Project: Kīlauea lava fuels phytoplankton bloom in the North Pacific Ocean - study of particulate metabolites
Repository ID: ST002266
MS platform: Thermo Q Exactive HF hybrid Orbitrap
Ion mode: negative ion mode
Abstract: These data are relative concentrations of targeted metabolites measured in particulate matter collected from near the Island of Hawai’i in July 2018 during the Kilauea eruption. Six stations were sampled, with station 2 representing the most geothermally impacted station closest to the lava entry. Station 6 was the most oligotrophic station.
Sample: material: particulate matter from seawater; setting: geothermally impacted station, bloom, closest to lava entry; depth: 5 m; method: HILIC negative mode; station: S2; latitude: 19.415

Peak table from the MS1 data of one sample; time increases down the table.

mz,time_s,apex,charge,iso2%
60.967,371,2.3e5,-,-
164.071,371,2.3e5,-,-
232.925,371,2.2e5,-,-
318.849,371,9.3e4,-,-
129.091,371,7.0e4,-,-
84.008,372,1.1e5,-,-
228.070,372,1.1e5,-,-
61.011,372,8.5e4,-,-
649.809,372,7.2e4,-,-
64.000,373,8.3e4,-,-
172.121,373,7.7e4,-,-
214.080,374,2.5e5,-,-
141.001,374,1.8e5,-,-
311.169,374,1.1e5,-,-
340.908,375,7.0e4,-,-
61.004,376,1.2e5,-,-
134.864,377,5.1e4,-,-
310.903,378,1.2e5,-,-
227.749,379,8.3e4,-,-
233.155,379,7.8e4,-,-
184.007,380,7.1e4,-,-
196.904,380,5.6e4,-,-
146.024,382,5.4e4,-,-
61.027,383,1.7e5,-,-
170.082,383,6.5e4,-,-
61.115,384,3.6e5,-,-
77.968,384,1.7e5,-,-
164.035,384,1.3e5,-,-
61.017,385,3.8e5,-,-
60.967,385,2.1e5,-,-
61.010,385,1.5e5,-,-
160.892,385,6.0e4,-,-
306.069,386,9.8e4,-,-
196.866,386,8.3e4,-,-
137.027,386,8.3e4,-,-
95.983,387,2.2e5,-,-
194.940,389,1.3e5,-,-
227.743,390,1.3e5,-,-
60.869,391,3.8e5,-,-
135.944,391,3.6e5,-,-
